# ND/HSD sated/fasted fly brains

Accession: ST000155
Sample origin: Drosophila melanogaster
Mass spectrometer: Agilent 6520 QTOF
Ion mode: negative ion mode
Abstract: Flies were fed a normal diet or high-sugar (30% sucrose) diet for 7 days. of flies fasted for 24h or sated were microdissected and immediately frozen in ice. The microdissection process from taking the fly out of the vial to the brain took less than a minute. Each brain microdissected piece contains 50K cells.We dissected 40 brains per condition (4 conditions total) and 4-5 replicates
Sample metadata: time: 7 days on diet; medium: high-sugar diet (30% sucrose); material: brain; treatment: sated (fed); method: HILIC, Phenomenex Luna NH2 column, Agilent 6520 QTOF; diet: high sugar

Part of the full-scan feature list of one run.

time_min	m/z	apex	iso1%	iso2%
11.60	694.621	7.3e2	-	-
11.60	444.852	7.1e2	-	-
11.61	272.925	1.9e3	-	-
11.61	283.018	1.8e3	-	-
11.61	420.894	1.6e3	-	-
11.61	380.967	1.5e3	-	-
11.61	480.845	1.4e3	-	-
11.61	474.752	1.3e3	-	-
11.61	478.934	1.2e3	-	-
11.61	456.808	1.1e3	-	-
11.61	396.855	9.6e2	-	-
11.61	520.840	9.0e2	-	-
11.61	578.797	8.0e2	-	-
11.61	518.838	7.9e2	-	-
11.61	239.011	7.5e2	-	-
11.63	199.016	2.2e3	-	-
11.63	260.889	1.7e3	-	-
11.63	706.014	1.7e3	-	-
11.63	590.665	1.7e3	-	-
11.63	528.930	1.2e3	-	-
11.63	780.495	1.0e3	-	-
11.63	764.542	9.6e2	-	-
11.65	432.764	2.4e3	-	-
11.65	492.717	2.3e3	-	-
11.65	472.756	2.0e3	-	-
11.65	298.965	1.9e3	-	-
11.65	532.709	1.8e3	-	-
11.65	374.806	1.8e3	-	-
11.65	340.894	1.8e3	-	-
11.65	552.672	1.7e3	-	-
11.65	318.847	1.7e3	-	-
11.65	430.766	1.7e3	-	-
11.65	396.932	1.5e3	-	-
11.65	494.714	1.3e3	-	-
11.65	96.959	1.2e3	-	-
11.65	366.796	9.1e2	-	-
11.65	99.044	8.9e2	-	-
11.65	728.548	8.2e2	-	-
11.66	420.977	2.4e3	-	-
11.66	208.889	2.2e3	-	-
11.66	542.672	1.9e3	-	-
11.66	422.977	1.8e3	-	-
11.66	292.888	1.6e3	-	-
11.66	252.875	1.5e3	-	-
11.66	424.749	1.5e3	-	-
11.66	592.668	1.4e3	-	-
11.66	656.630	1.3e3	-	-
11.66	234.931	1.3e3	-	-
11.66	778.484	1.1e3	-	-
11.66	412.801	1.1e3	-	-
11.66	562.840	9.8e2	-	-
11.66	560.930	9.4e2	-	-
11.66	708.581	9.0e2	-	-
11.66	454.889	8.4e2	-	-
11.66	428.749	8.3e2	-	-
11.66	372.889	8.3e2	-	-
11.70	384.760	1.9e3	-	-
11.70	488.717	1.8e3	-	-
11.70	722.514	1.8e3	-	-
11.70	610.625	1.8e3	-	-
11.70	588.670	1.7e3	-	-
11.70	372.810	1.6e3	-	-
11.70	676.536	1.6e3	-	-
11.70	154.922	1.5e3	-	-
11.70	386.756	1.5e3	-	-
11.70	784.478	1.3e3	-	-
11.70	852.403	1.2e3	-	-
11.70	294.885	1.0e3	-	-
11.70	786.478	1.0e3	-	-
11.70	538.885	9.6e2	-	-
11.70	536.888	8.5e2	-	-
11.70	448.789	7.8e2	-	-
11.70	768.526	7.8e2	-	-
11.73	274.877	2.1e3	-	-
11.73	252.830	1.8e3	-	-
11.73	306.024	1.1e3	-	-
11.75	296.924	2.0e3	-	-
11.75	294.840	9.7e2	-	-
11.76	290.846	1.4e3	-	-
11.76	1002.920	1.2e3	-	-
11.76	306.795	8.3e2	-	-
11.78	274.790	7.7e2	-	-
11.80	881.371	8.4e2	-	-
11.81	492.714	2.0e3	-	-
11.81	175.085	1.7e3	-	-
11.81	968.305	1.7e3	-	-
11.81	212.062	1.1e3	-	-
11.83	308.793	1.2e3	-	-
11.83	940.320	1.0e3	-	-
11.85	259.921	1.6e3	-	-
11.88	966.304	1.5e3	-	-
11.88	1116.185	1.0e3	-	-
11.88	858.379	1.0e3	-	-
11.90	824.413	1.5e3	-	-
11.90	969.300	1.3e3	-	-
11.90	999.279	1.0e3	-	-
11.90	1118.182	7.9e2	-	-
11.91	882.365	1.8e3	-	-
11.91	764.466	1.6e3	-	-
11.91	173.000	1.2e3	-	-
11.91	909.344	9.7e2	-	-
11.91	998.279	9.4e2	-	-
11.93	972.295	2.2e3	35	68
11.93	914.338	1.6e3	50	-
11.93	1000.272	1.1e3	84	-
11.93	1057.233	9.8e2	-	-
11.93	1031.246	9.7e2	-	-
11.93	1145.163	8.9e2	-	-
11.93	939.320	8.5e2	-	-
11.93	967.305	7.7e2	-	-
11.93	848.389	7.2e2	-	-
11.95	1028.253	2.6e3	44	-
11.95	912.338	2.3e3	-	-
11.95	1026.257	2.1e3	-	-
11.95	850.385	1.9e3	-	-
11.95	1086.209	1.5e3	66	90
11.95	1084.212	9.9e2	-	-
11.95	886.362	7.4e2	-	-
11.96	854.377	2.6e3	46	67
11.96	968.298	2.4e3	-	-
11.96	647.529	2.0e3	-	-
11.96	258.847	1.8e3	-	-
11.96	824.401	1.8e3	-	-
11.96	723.479	1.8e3	50	-
11.96	767.440	1.6e3	-	-
11.96	789.465	1.5e3	-	-
11.96	646.530	1.4e3	-	-
11.96	345.011	1.4e3	-	-
11.96	316.806	1.4e3	-	-
11.96	320.970	1.4e3	-	-
11.96	424.709	1.1e3	-	-
11.96	1024.258	1.1e3	-	-
11.96	711.475	1.1e3	-	-
11.96	1090.203	1.1e3	-	-
11.96	880.361	1.1e3	-	-
11.96	1092.201	8.3e2	-	-
11.96	486.663	8.3e2	-	-
11.96	1059.229	8.2e2	-	-
11.96	366.750	8.1e2	-	-
11.96	981.261	7.8e2	-	-
11.96	1142.171	7.2e2	-	-
11.98	227.201	9.1e2	-	-
11.98	294.840	8.5e2	-	-
11.98	234.887	7.5e2	-	-
12.00	970.297	2.7e3	-	-
12.00	682.499	1.9e3	-	-
12.00	822.408	1.5e3	-	-
12.00	735.463	1.5e3	-	-
12.00	732.466	1.5e3	-	-
12.00	787.468	1.5e3	-	-
12.00	621.544	1.2e3	-	-
12.00	1146.166	1.2e3	92	88
12.00	247.038	1.1e3	-	-
12.00	913.337	1.1e3	-	-
12.00	997.271	1.0e3	-	-
12.00	1056.231	9.8e2	-	-
12.00	942.318	9.6e2	-	-
12.00	788.438	9.2e2	-	-
12.00	916.325	8.0e2	-	-
12.00	697.465	7.9e2	70	-
12.00	1115.187	7.7e2	-	-
12.00	656.523	7.4e2	-	-
12.01	853.380	1.6e3	-	-
12.01	292.846	1.5e3	-	-
12.01	826.396	1.3e3	-	-
12.01	626.537	1.2e3	-	-
12.01	296.926	1.1e3	-	-
12.01	707.487	9.1e2	-	-
12.01	1058.230	9.0e2	-	-
12.03	518.251	1.9e3	-	-
12.03	908.347	1.3e3	-	-
12.03	634.527	8.7e2	-	-
12.03	186.112	7.2e2	-	-
12.05	881.364	1.2e3	-	-
12.05	1027.257	8.8e2	-	-
12.06	1030.250	2.5e3	-	-
12.06	765.442	1.9e3	-	-
12.06	791.460	1.6e3	-	-
12.06	764.446	1.5e3	-	-
12.06	911.345	1.2e3	-	-
12.06	568.580	1.0e3	-	-
12.06	978.281	7.6e2	-	-
12.08	999.274	9.6e2	-	-
12.08	916.334	9.0e2	-	-
12.08	1060.228	7.4e2	-	-
12.10	624.540	2.4e3	-	-
12.10	882.364	1.5e3	-	-
12.10	614.557	1.4e3	-	-
12.10	1144.169	1.1e3	-	-
12.10	885.356	1.1e3	59	-
12.10	591.566	9.3e2	-	-
12.10	400.689	7.7e2	-	-
12.10	1036.244	7.3e2	-	-
12.10	696.472	7.2e2	-	-
12.10	833.386	7.1e2	-	-
12.11	314.899	2.2e3	-	-
12.11	574.566	2.0e3	-	-
12.11	518.604	2.0e3	-	-
12.11	1032.248	1.8e3	-	-
12.11	808.397	1.8e3	-	-
12.11	520.602	1.7e3	-	-
12.11	198.963	1.7e3	-	-
12.11	332.750	1.6e3	-	-
12.11	825.399	1.5e3	-	-
12.11	331.917	1.4e3	-	-
12.11	590.573	1.4e3	-	-
12.11	329.924	1.4e3	-	-
12.11	390.709	1.3e3	-	-
12.11	247.040	1.3e3	-	-
12.11	735.467	1.3e3	-	-
12.11	684.492	1.1e3	65	-
12.11	588.568	1.1e3	-	-
12.11	971.297	1.1e3	-	-
12.11	858.373	1.1e3	-	-
12.11	976.289	1.1e3	-	-
12.11	1084.209	9.1e2	73	-
12.11	860.375	8.6e2	-	-
12.11	1152.159	8.0e2	-	-
12.13	508.623	2.0e3	-	-
12.13	802.410	1.4e3	-	-
12.13	589.569	1.0e3	-	-
12.13	1002.269	7.5e2	-	-
12.15	576.563	2.4e3	-	-
12.15	96.922	2.3e3	-	-
12.15	648.527	2.2e3	-	-
12.15	259.920	1.8e3	-	-
12.15	826.390	1.0e3	-	-
12.15	284.774	9.6e2	-	-
12.15	632.526	8.9e2	-	-
12.15	522.602	8.8e2	-	-
12.15	336.897	8.3e2	-	-
12.16	619.547	1.7e3	-	-
12.16	460.646	1.5e3	-	-
12.16	458.651	1.3e3	-	-
12.16	450.664	1.3e3	-	-
12.16	742.457	9.4e2	-	-
12.16	651.521	8.4e2	-	-
12.16	148.980	7.1e2	-	-
12.18	232.920	1.9e3	-	-
12.18	274.791	1.7e3	-	-
12.18	636.519	1.2e3	-	-
12.18	634.519	1.1e3	-	-
12.18	804.406	9.8e2	-	-
12.18	286.772	7.9e2	-	-
12.18	214.835	7.7e2	-	-
12.18	261.056	7.1e2	-	-
12.20	800.413	2.7e3	-	-
12.20	812.393	2.2e3	-	-
12.20	810.395	2.0e3	-	-
12.20	208.933	1.8e3	-	-
12.20	516.608	1.5e3	-	-
12.20	462.642	1.2e3	-	-
12.20	675.503	8.9e2	-	-
12.20	816.388	8.6e2	-	-
12.20	694.476	8.1e2	-	-
12.20	456.653	7.3e2	-	-
12.20	652.521	7.1e2	-	-
12.21	312.906	2.5e3	-	-
12.21	146.982	1.9e3	-	-
12.21	276.931	1.7e3	-	-
12.21	1034.242	1.3e3	-	-
12.21	710.972	9.1e2	-	-
12.21	681.497	8.4e2	-	-
12.21	723.983	7.9e2	-	-
12.21	132.918	7.6e2	-	-
12.21	803.424	7.1e2	-	-
12.23	248.837	2.4e3	-	-
12.23	548.638	2.3e3	-	-
12.23	171.026	1.9e3	-	-
12.23	252.829	1.9e3	-	-
12.23	608.597	1.7e3	-	-
12.23	426.705	1.7e3	-	-
12.23	272.878	1.5e3	-	-
12.23	308.791	1.1e3	-	-
12.23	283.263	9.6e2	-	-
12.23	134.916	8.3e2	-	-
12.26	492.679	2.3e3	-	-
12.26	806.987	2.3e3	-	-
12.26	550.638	2.2e3	-	-
12.26	490.681	2.2e3	-	-
12.26	248.971	2.2e3	-	-
12.26	432.725	2.0e3	-	-
12.26	434.721	1.9e3	-	-
12.26	318.801	1.8e3	-	-
12.26	374.765	1.8e3	-	-
12.26	274.878	1.6e3	-	-
12.26	396.811	1.0e3	-	-
12.26	456.765	9.3e2	-	-
12.26	372.768	9.2e2	-	-
12.26	1034.992	8.5e2	-	-
12.28	420.936	2.4e3	-	-
12.28	340.931	2.3e3	-	-
12.28	378.930	2.2e3	-	-
12.28	256.929	2.1e3	-	-
12.28	504.852	1.7e3	-	-
12.28	420.852	1.6e3	-	-
12.28	422.847	1.6e3	-	-
12.28	340.850	1.6e3	-	-
12.28	422.771	1.5e3	-	-
12.28	260.845	1.3e3	-	-
12.28	238.964	1.3e3	-	-
12.28	478.810	1.3e3	-	-
12.28	480.805	1.2e3	-	-
12.28	298.841	1.2e3	-	-
12.28	478.894	1.2e3	-	-
12.28	398.810	1.1e3	-	-
12.28	460.846	1.0e3	-	-
12.28	691.970	8.5e2	-	-
12.30	200.888	2.3e3	-	-
12.30	286.907	2.2e3	-	-
12.30	282.974	1.6e3	-	-
12.30	460.930	1.6e3	-	-
12.30	422.987	1.4e3	-	-
12.30	414.760	1.2e3	-	-
12.30	396.888	1.1e3	-	-
12.30	586.934	9.1e2	-	-
12.30	368.890	8.4e2	-	-
12.30	526.738	8.0e2	-	-
12.30	506.847	7.0e2	-	-
12.31	322.966	1.8e3	-	-
12.31	502.852	1.8e3	-	-
12.31	484.893	1.7e3	-	-
12.31	402.889	1.7e3	-	-
12.31	462.928	1.2e3	-	-
12.31	486.969	1.1e3	-	-
12.31	502.773	1.0e3	-	-
12.31	404.805	8.6e2	-	-
12.31	171.137	8.2e2	-	-
12.31	438.885	8.1e2	-	-
12.31	542.930	8.0e2	-	-
12.31	560.891	7.0e2	-	-
12.33	282.890	2.3e3	-	-
12.33	340.983	1.8e3	-	-
12.33	127.000	1.7e3	-	-
12.33	528.898	1.7e3	-	-
12.33	404.970	1.6e3	-	-
12.33	608.903	1.6e3	-	-
12.33	468.859	1.4e3	-	-
12.33	608.978	1.4e3	-	-
12.33	99.006	1.4e3	-	-
12.33	183.005	1.2e3	-	-
12.33	362.813	1.2e3	-	-
12.33	584.937	1.2e3	-	-
12.33	444.815	1.2e3	-	-
12.33	586.841	1.1e3	-	-
12.33	528.975	1.1e3	-	-
12.33	200.970	1.0e3	-	-
12.33	608.815	1.0e3	-	-
12.33	288.904	9.2e2	-	-
12.33	248.889	8.6e2	-	-
12.33	690.981	7.7e2	-	-
12.33	610.983	7.0e2	-	-
12.35	526.898	2.5e3	-	-
12.35	207.068	1.9e3	-	-
12.35	328.899	1.9e3	-	-
12.35	492.901	1.8e3	-	-
12.35	566.895	1.5e3	-	-
12.35	486.890	1.5e3	-	-
12.35	550.859	1.4e3	-	-
12.35	714.948	1.1e3	-	-
12.35	584.856	1.1e3	-	-
12.35	566.977	1.1e3	-	-
12.35	404.886	1.1e3	-	-
12.35	143.106	9.5e2	-	-
12.35	264.926	9.4e2	-	-
12.35	358.945	9.1e2	-	-
12.35	412.895	8.9e2	-	-
12.35	450.891	7.2e2	-	-
12.36	262.930	2.3e3	-	-
12.36	246.896	2.0e3	-	-
12.36	446.896	1.9e3	-	-
12.36	224.933	1.9e3	-	-
12.36	552.942	1.5e3	-	-
12.36	320.890	1.5e3	-	-
12.36	411.988	1.4e3	-	-
12.36	690.901	1.2e3	-	-
12.36	420.772	9.5e2	-	-
12.36	526.815	9.3e2	-	-
12.36	346.927	9.0e2	-	-
12.36	493.987	9.0e2	-	-
12.36	468.778	8.7e2	-	-
12.36	544.929	7.7e2	-	-
12.36	556.935	7.6e2	-	-
12.36	592.935	7.5e2	-	-
12.38	880.032	1.1e3	-	-
12.38	634.931	7.6e2	-	-
12.40	656.989	1.6e3	-	-
12.40	710.835	8.2e2	-	-
12.40	575.994	7.1e2	-	-
12.40	710.463	7.1e2	-	-
12.41	470.856	1.3e3	-	-
12.41	428.018	9.4e2	-	-
12.41	474.938	7.6e2	-	-
12.41	588.815	7.2e2	-	-
12.45	137.034	1.8e3	-	-
12.45	633.025	1.6e3	-	-
12.46	304.854	1.4e3	-	-
12.46	248.974	1.2e3	-	-
12.46	428.929	1.1e3	-	-
12.46	254.958	9.5e2	-	-
